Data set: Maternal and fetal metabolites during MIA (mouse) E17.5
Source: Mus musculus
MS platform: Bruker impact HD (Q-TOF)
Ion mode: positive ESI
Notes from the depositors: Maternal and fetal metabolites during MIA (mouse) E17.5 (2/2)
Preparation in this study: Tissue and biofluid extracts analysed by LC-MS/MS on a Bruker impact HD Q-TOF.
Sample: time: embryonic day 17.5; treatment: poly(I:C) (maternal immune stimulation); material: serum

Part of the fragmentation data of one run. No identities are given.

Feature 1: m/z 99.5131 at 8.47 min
ProductMz    height
=========================
97.0117      1000
88.0059      413
74.9385      238

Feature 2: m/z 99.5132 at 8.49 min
ProductMz    height
=========================
97.0107      1000
88.0061      591
92.9529      452
87.0061      323

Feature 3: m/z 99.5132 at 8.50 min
ProductMz    height
=========================
97.0111      1000
98.0096      541
88.0049      532

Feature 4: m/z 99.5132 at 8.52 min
ProductMz    height
=========================
97.0090      1000
88.0227      307
87.9915      259
98.0086      143

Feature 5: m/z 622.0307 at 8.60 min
ProductMz    height
=========================
622.0308     1000
619.3662     487
434.2746     127
540.9958     127
265.9449     124
309.9567     120
431.7598     120
433.7678     120
593.8780     120
542.6413     105
290.9246     97
618.8652     97
289.9422     94
594.6604     94
269.9365     90
370.9463     90
95.0819      86
153.9810     86
246.9234     86
288.9226     86
311.9846     86
406.7495     86

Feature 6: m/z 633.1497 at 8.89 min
ProductMz    height
=========================
633.1484     1000
371.1008     175
300.0739     144
224.0596     140
287.0081     137
356.0771     134
87.0428      130
190.9072     127
299.0620     120
87.0238      110
355.0694     110
391.2964     110
402.8256     110
414.7235     110
299.0424     106
373.0951     106
284.8142     99
561.0614     99
285.0140     92
460.6824     92
223.0620     89
625.6100     86

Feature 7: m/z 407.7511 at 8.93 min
ProductMz    height
=========================
337.1730     1000
184.0721     489
185.0106     323
386.7521     278
140.9793     271
339.1654     271
405.1736     271
191.0046     263
172.0479     256
387.2326     256
175.0097     248
253.0776     248
141.9788     241
335.1468     233
269.9565     226
296.2071     226
155.0025     218
168.0408     203
206.0184     203
263.1077     203
345.8566     203
162.9944     195

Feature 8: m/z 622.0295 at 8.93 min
ProductMz    height
=========================
622.0303     1000
87.0430      333
619.3740     319
540.0068     207
277.0262     138
573.3613     130
337.2221     127
558.0203     123
290.9317     120
574.3657     120
551.5807     116
620.3552     112
218.1177     109
284.8170     109
191.0241     105
478.9489     105
184.8933     101
619.4444     101
218.0668     94
594.5798     94
329.9473     87
428.7140     83

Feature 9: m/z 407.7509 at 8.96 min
ProductMz    height
=========================
337.1681     1000
339.1744     548
334.1661     350
343.2091     306
184.0767     301
163.0141     272
125.0031     267
245.0471     233
95.0871      209
352.1780     204
179.0330     180
269.0587     170
390.8122     170
405.3279     165
199.0208     160
80.9375      146
346.1356     146
340.1592     141
195.1287     126
204.0161     126
212.9450     126
338.1726     126

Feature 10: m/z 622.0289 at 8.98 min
ProductMz    height
=========================
622.0247     1000
248.9150     181
374.4332     151
483.3474     136
540.0463     125
245.9278     121
572.1481     121
619.3581     117
241.2003     113
189.1265     109
476.9887     109
558.6266     106
575.6307     106
333.0500     102
424.7463     102
87.0454      98
345.3752     98
470.9401     98
480.9796     98
574.0768     94
617.9911     94
175.1404     91

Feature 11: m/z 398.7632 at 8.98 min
ProductMz    height
=========================
337.2026     1000
319.1996     507
184.0709     286
163.0165     277
398.7627     253
125.0017     244
320.1935     216
333.8298     211
337.1676     207
338.2075     188
321.2125     150
216.9675     141
130.9573     131
325.2059     131
346.8412     131
351.8409     127
359.2492     127
370.1871     122
257.1098     117
360.2067     117
265.1498     113
276.1842     113

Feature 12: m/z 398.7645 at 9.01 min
ProductMz    height
=========================
337.2080     1000
319.1953     330
360.2269     282
338.2157     264
115.9652     216
357.7973     207
341.2343     203
303.3213     181
379.7062     154
153.0267     150
171.0405     141
229.1606     141
331.1976     132
163.0419     128
357.7408     128
131.0023     123
180.9606     115
341.1969     115
245.8765     110
294.8141     110
339.2204     110
133.9753     106

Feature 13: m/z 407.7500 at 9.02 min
ProductMz    height
=========================
337.1677     1000
339.1587     316
86.0972      275
338.1710     240
407.7473     216
163.0171     207
184.0732     179
334.1732     168
335.1434     131
199.0352     119
367.2019     119
353.1960     111
225.0446     109
189.0056     105
131.0033     101
239.0545     99
167.0337     92
174.9945     84
341.1604     84
359.7001     80
172.0251     76
266.2932     76

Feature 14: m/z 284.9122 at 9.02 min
ProductMz    height
=========================
210.8835     1000
251.8903     557
263.8903     557
261.8766     486
260.8660     471
233.8891     443
234.9007     429
86.0626      414
261.9060     414
269.7975     414
115.9571     386
220.8782     386
230.8970     386
246.9076     386
215.8887     372
239.8792     372
271.9109     357
235.9019     343
279.9055     343
283.2550     329
192.8729     286
116.9722     272

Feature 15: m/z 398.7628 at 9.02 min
ProductMz    height
=========================
337.2068     1000
398.7635     184
339.2144     120
356.2277     113
163.0161     110
352.8394     99
355.2166     97
378.2422     87
351.8374     83
157.0636     80
353.2289     80
319.2009     78
333.8323     74
250.9261     71
115.9578     64
220.0412     62
261.1274     62
391.7938     62
210.8842     60
321.9102     60
357.2191     60
360.2216     60

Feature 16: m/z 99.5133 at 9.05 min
ProductMz    height
=========================
97.0099      1000
88.0053      396
98.0116      283
90.0091      239
92.0058      220
96.9831      126

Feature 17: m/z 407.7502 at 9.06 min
ProductMz    height
=========================
337.1678     1000
334.1713     589
407.7468     566
125.0014     504
339.1629     415
185.0106     337
184.0755     329
189.0043     298
352.1875     291
163.0181     287
183.0305     248
176.9849     240
338.1745     225
379.7214     221
86.0977      205
163.9854     190
340.1706     190
143.0020     178
205.0244     178
131.0015     174
199.0222     171
226.0484     171

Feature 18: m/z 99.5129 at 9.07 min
ProductMz    height
=========================
97.0106      1000
87.9991      322
89.0003      213

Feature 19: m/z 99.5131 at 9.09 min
ProductMz    height
=========================
97.0109      1000
88.0064      229
87.0008      180
88.0258      164
98.0057      164

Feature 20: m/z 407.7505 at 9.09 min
ProductMz    height
=========================
337.1672     1000
86.0966      259
184.0735     259
334.1784     204
163.0188     186
174.9899     152
189.0061     148
338.1665     146
340.1658     121
191.0017     112
339.1648     105
181.0580     98
405.1703     95
225.0392     93
171.0306     89
209.0849     89
147.0055     86
167.0138     84
157.0148     79
153.9996     70
199.9417     66
219.0058     66

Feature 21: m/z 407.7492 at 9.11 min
ProductMz    height
=========================
337.1692     1000
339.1623     432
407.7516     390
338.1718     269
225.0401     206
184.0715     205
334.1696     182
189.0022     165
86.0967      159
213.0510     85
174.9939     83
340.1678     82
215.0200     80
241.0491     80
235.0759     77
207.0748     76
253.0736     76
163.0125     74
153.0205     71
157.0156     71
102.0902     70
203.0237     70

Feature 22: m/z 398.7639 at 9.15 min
ProductMz    height
=========================
337.2057     1000
398.7679     240
338.2082     205
163.0204     160
184.0718     157
331.2252     137
319.1911     127
388.0115     99
337.1417     94
332.2163     78
149.1248     71
328.0162     71
180.9584     68
351.7950     68
331.1926     66
360.2354     66
315.1899     63
277.0114     61
355.1820     61
239.2458     58
289.1894     58
319.3814     58

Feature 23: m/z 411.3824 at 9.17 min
ProductMz    height
=========================
109.0995     1000
339.1595     616
184.0702     384
341.1535     369
127.1123     335
86.0957      271
190.9991     271
163.0188     256
187.0061     207
181.0268     197
183.0388     197
227.0390     167
337.1532     167
136.9881     158
260.1438     158
159.0092     153
284.0447     153
225.0482     148
171.0126     143
125.0005     138
142.9836     138
197.0431     138

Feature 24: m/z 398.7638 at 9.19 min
ProductMz    height
=========================
337.2049     1000
398.7627     703
355.2166     443
86.0987      247
319.2023     203
184.0737     172
313.2192     149
338.2092     139
87.0967      112
331.2125     112
191.1524     105
320.2119     105
158.0397     101
334.9473     95
370.2570     95
153.1318     88
390.7330     88
117.9364     84
242.0948     78
311.1785     78
350.8419     78
124.9875     74

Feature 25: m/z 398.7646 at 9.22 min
ProductMz    height
=========================
398.7626     1000
337.2031     777
319.1954     423
338.2124     387
320.1992     165
314.2080     139
163.0132     135
302.7985     129
226.0732     119
133.9762     116
306.9911     106
96.0086      103
355.2166     103
240.0988     97
331.2204     97
380.2491     87
331.1914     81
339.2111     81
321.2174     77
125.0022     71
206.0439     71
298.2712     71

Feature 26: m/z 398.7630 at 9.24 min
ProductMz    height
=========================
337.2065     1000
338.2097     359
86.0972      331
355.2200     260
319.1904     189
356.8372     142
222.8664     133
115.9644     127
398.7689     121
370.7412     118
175.0651     108
386.9931     105
311.1960     102
369.1125     102
263.9540     99
335.8299     99
184.0756     93
217.9819     93
191.0039     90
289.1319     87
250.0957     84
337.1376     84

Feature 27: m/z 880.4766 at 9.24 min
ProductMz    height
=========================
880.4731     1000
305.9822     980
306.9814     280
878.4784     153
303.9923     120
859.4872     91
184.0773     85
611.4706     74
876.9908     72
478.3358     66
104.1072     64
502.3355     60
758.5866     58
837.0658     58
841.4946     58
495.3048     56
697.8066     54
307.9821     50
376.0559     50
417.2272     50
624.2270     50
815.5059     50

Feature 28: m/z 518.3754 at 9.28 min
ProductMz    height
=========================
361.1899     1000
473.3262     937
305.1322     625
417.2639     528
518.3711     427
474.3250     420
515.3595     409
362.1988     320
418.2631     282
337.2079     212
249.0711     171
474.2488     141
338.2201     138
228.8313     123
250.0677     123
419.2602     123
257.1722     119
299.0256     115
475.6970     112
400.7605     104
424.7462     104
478.3300     100

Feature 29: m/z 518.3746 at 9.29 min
ProductMz    height
=========================
473.3176     1000
361.1968     608
417.2585     584
249.0678     341
305.1317     336
474.3246     222
418.2644     167
398.7619     161
515.3589     114
362.2015     106
321.0115     93
337.2027     87
291.2145     85
335.0366     85
280.9017     82
467.1406     82
495.7398     82
452.7769     77
185.0684     69
250.8473     66
319.1922     66
163.0151     63

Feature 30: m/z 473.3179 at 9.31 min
ProductMz    height
=========================
473.3233     1000
361.1956     789
417.2605     341
471.3261     281
249.0702     276
305.1328     214
362.1938     174
249.0301     87
441.2453     80
418.2566     76
235.0054     69
362.1218     69
435.2283     69
470.2151     69
87.0419      65
173.0386     62
384.6980     62
203.0215     60
433.1404     58
228.0613     56
312.1603     56
324.8191     56

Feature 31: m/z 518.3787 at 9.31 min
ProductMz    height
=========================
473.3181     1000
361.1944     899
417.2574     518
305.1311     458
249.0697     225
362.2009     222
516.3518     195
515.3662     166
249.0154     142
516.6729     139
516.6093     124
99.0854      107
474.3346     98
236.0128     95
515.3145     83
419.2697     80
477.2002     77
137.1045     71
184.0762     71
451.7055     71
456.7422     71
504.0508     71

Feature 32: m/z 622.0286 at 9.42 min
ProductMz    height
=========================
622.0294     1000
573.3733     180
166.9204     170
619.3972     165
157.1251     80
245.9435     78
477.9938     78
229.9203     75
504.8891     75
177.1162     70
309.0027     70
117.0934     65
168.9715     65
528.3473     65
115.0785     60
161.0834     60
184.0752     60
349.9582     57
355.2237     57
559.6216     57
332.9458     55
291.1303     52

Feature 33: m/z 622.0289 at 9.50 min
ProductMz    height
=========================
622.0259     1000
619.3710     329
331.9548     217
477.9883     158
509.1907     125
337.9555     112
620.3519     112
207.9847     109
87.0464      99
117.0820     99
338.1609     92
540.0241     92
330.0188     89
261.0246     86
294.1054     82
400.9979     82
558.0361     82
578.7653     82
309.9499     79
495.6614     79
602.4547     79
277.1726     76

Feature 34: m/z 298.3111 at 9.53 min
ProductMz    height
=========================
298.3146     1000
83.0827      157
233.8988     119
174.1261     63
161.1038     60
253.8990     58
251.9125     56
127.9627     54
258.9045     51
271.9139     51
259.9164     47
280.2994     43

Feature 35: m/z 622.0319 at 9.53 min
ProductMz    height
=========================
622.0260     1000
619.3630     259
573.3727     170
620.3705     143
284.8208     135
312.9594     135
580.4924     135
437.9345     127
433.9706     116
479.3342     116
353.2050     108
480.9139     108
457.9893     104
473.2603     104
134.9718     85
203.1299     81
369.2184     81
203.9794     77
214.9580     77
240.1083     77
278.9152     77
287.9400     77

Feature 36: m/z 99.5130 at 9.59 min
ProductMz    height
=========================
98.0088      1000
97.0015      779
74.9391      403
89.0015      273
92.9510      221

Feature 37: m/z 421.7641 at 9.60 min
ProductMz    height
=========================
337.1691     1000
339.1735     289
184.0779     278
239.0630     256
338.1732     239
341.3071     233
167.0433     200
190.9973     200
352.1814     183
393.2415     178
97.0999      172
169.0003     172
204.9949     172
373.2466     172
421.7628     172
272.9757     161
201.0198     156
162.0146     150
196.0487     150
251.0431     150
209.0402     144
248.0377     144

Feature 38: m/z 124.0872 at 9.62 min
ProductMz    height
=========================
124.0883     1000
116.9730     81

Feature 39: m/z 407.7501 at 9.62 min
ProductMz    height
=========================
337.1659     1000
184.0752     488
189.0038     266
407.7442     187
257.0294     180
339.1574     177
163.0138     173
123.0753     149
149.0140     149
199.0322     142
315.2128     138
142.9823     135
204.0250     131
125.0027     125
178.0101     118
334.1573     118
288.1360     114
172.9934     107
207.0133     104
241.0557     93
179.0372     90
222.0939     90

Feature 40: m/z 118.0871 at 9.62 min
ProductMz    height
=========================
118.0867     1000
94.9421      55

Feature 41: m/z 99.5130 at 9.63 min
ProductMz    height
=========================
97.0103      1000
98.0103      820
88.0049      640
89.0058      315

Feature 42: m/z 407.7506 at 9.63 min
ProductMz    height
=========================
337.1662     1000
339.1733     582
189.0036     518
163.0240     407
338.1698     401
407.7520     279
155.0061     273
191.0031     256
171.0029     244
239.0254     227
334.1709     227
180.0298     192
201.0050     186
295.1277     186
315.0093     186
224.0000     174
359.1363     174
362.7937     169
181.9953     163
216.9425     163
234.0428     163
207.0443     157

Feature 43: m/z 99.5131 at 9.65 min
ProductMz    height
=========================
97.0104      1000
88.0059      631
98.0083      567
78.9974      270

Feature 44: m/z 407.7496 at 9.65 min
ProductMz    height
=========================
337.1689     1000
184.0709     610
339.1643     533
181.0291     297
239.0568     281
125.0029     264
142.9988     219
189.0065     211
227.0430     211
86.0980      203
353.1823     199
163.0180     195
233.0916     187
200.9986     183
334.1543     175
203.0229     167
116.9752     159
219.0635     159
185.0135     150
358.6983     150
224.0184     146
139.0798     142

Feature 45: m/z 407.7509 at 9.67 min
ProductMz    height
=========================
337.1700     1000
334.1710     167
339.1665     160
125.0000     153
163.0199     148
184.0715     143
407.7482     131
234.0218     114
335.1513     109
193.0273     107
405.1731     102
201.0094     94
181.0343     92
174.9902     87
86.0932      82
310.0884     77
337.1214     77
229.8182     73
152.9948     70
167.0385     70
185.0072     70
203.0843     70

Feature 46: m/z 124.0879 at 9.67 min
ProductMz    height
=========================
124.0881     1000
116.9714     145

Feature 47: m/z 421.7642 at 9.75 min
ProductMz    height
=========================
337.1675     1000
184.0781     689
421.7662     531
334.1706     490
86.0993      435
163.0136     414
339.1847     393
203.0253     317
284.0264     297
93.0692      255
181.0585     228
249.1241     228
375.3423     228
382.2303     228
256.0286     221
343.6744     221
233.0824     214
124.9980     207
240.2698     207
189.0447     200
265.0749     200
149.0090     193

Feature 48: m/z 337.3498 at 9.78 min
ProductMz    height
=========================
81.0729      1000
308.8641     913
181.8554     826
184.0762     739
153.0744     587
335.2090     587
109.1046     543
250.2596     543
326.9109     543
262.8454     522
265.2739     500
200.8699     478
266.8310     457
97.0977      435
290.8571     435
311.8799     413
198.9745     391
241.0419     304
335.3156     304
251.8890     261

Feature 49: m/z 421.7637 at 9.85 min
ProductMz    height
=========================
337.1636     1000
184.0715     472
189.0075     391
163.0131     348
113.1363     329
421.7661     323
339.1826     311
400.2368     298
334.1647     255
403.0588     217
325.2173     211
335.1516     211
215.0293     205
251.0411     199
353.6836     199
185.9149     193
405.3332     193
174.9882     180
360.2009     180
85.0637      174
87.0997      174
187.0015     174

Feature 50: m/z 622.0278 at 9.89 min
ProductMz    height
=========================
622.0309     1000
619.3699     423
540.0015     303
620.3648     164
269.9403     157
284.8220     135
395.9790     131
561.6511     99
535.4736     95
565.6151     91
573.3794     91
608.9626     91
229.1995     88
292.9445     88
465.3494     80
547.6787     80
562.6012     80
288.9235     77
342.7771     77
353.7581     77
618.2369     77
293.2158     73

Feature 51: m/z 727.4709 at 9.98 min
ProductMz    height
=========================
727.4727     1000
184.0742     930
725.5043     223
724.9926     185
124.9978     58
343.2097     44
417.2461     36
87.0445      36
381.9731     31
650.3631     31
287.6837     29
532.3652     29
480.2958     28
589.3857     28
259.1562     25
683.4598     25
241.1605     24
345.7434     24
200.9928     23
203.1257     23
341.2001     23
643.6211     23

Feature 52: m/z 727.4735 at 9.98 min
ProductMz    height
=========================
727.4734     1000
184.0743     698
724.9988     208
725.4921     152
229.1520     37
675.4671     36
704.4694     36
87.0416      33
287.1892     26
724.7964     25
124.9970     22
725.1523     22
721.3815     22
705.9937     20
690.1466     20
707.4503     20
708.8474     20
720.8722     20
358.7452     19
461.9615     19
258.1692     18
384.1933     18

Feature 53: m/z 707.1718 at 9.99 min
ProductMz    height
=========================
707.1649     1000
87.0434      186
184.0734     174
373.1008     172
371.1070     160
300.0692     123
372.0984     86
374.0989     86
447.1226     83
301.0587     78
283.0444     76
704.2022     71
705.6062     71
117.0890     69
189.1296     64
225.0403     62
299.0673     61
463.1475     59
160.1113     57
357.0680     57
287.0002     54
233.1360     52

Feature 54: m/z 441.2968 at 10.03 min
ProductMz    height
=========================
441.2994     1000
189.0088     105
337.1672     102
369.1888     93
262.9806     90
245.0790     87
248.0482     84
395.2199     84
87.0431      81
125.0037     73
239.0571     70
355.1805     70
425.3278     70
160.9113     64
186.0827     64
187.0216     64
253.0693     64
377.2034     61
392.7607     61
439.3515     61
439.4216     61
184.0756     58

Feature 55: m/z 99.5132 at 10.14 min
ProductMz    height
=========================
97.0090      1000
88.0055      727
98.0068      709
74.9398      418

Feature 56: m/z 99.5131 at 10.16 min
ProductMz    height
=========================
97.0104      1000
88.0054      180
98.0075      157
88.1043      51

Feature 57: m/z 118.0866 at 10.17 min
ProductMz    height
=========================
118.0864     1000
96.9404      38

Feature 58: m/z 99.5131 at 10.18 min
ProductMz    height
=========================
97.0121      1000
88.0054      741
89.1105      154
89.0063      142
78.9993      111

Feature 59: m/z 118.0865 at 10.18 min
ProductMz    height
=========================
118.0875     1000
112.9525     39

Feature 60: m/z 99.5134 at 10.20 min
ProductMz    height
=========================
99.5146      1000
97.0094      817
98.0060      512

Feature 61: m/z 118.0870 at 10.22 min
ProductMz    height
=========================
118.0869     1000
94.9473      91

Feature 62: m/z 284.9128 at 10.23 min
ProductMz    height
=========================
261.8958     1000
279.9060     385
235.9017     222
256.8913     202
263.9044     143
230.8784     135
208.8935     131
238.8755     131
262.8905     123
99.0819      119
261.8514     107
274.8995     107
230.8381     103
283.1483     103
230.9651     95
228.8903     87
238.7955     87
243.8746     87
245.8795     87
116.9698     83
192.8676     83
215.8806     83

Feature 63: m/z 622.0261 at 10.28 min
ProductMz    height
=========================
622.0209     1000
619.3816     315
353.9573     198
620.3635     198
413.9918     132
515.3188     110
251.0019     99
508.8513     95
246.9160     92
386.7622     92
333.1754     88
368.9029     88
500.9137     88
619.2910     88
245.9396     84
284.8210     84
295.2191     84
379.8961     84
573.3680     84
619.1570     84
308.9427     81
475.9912     81
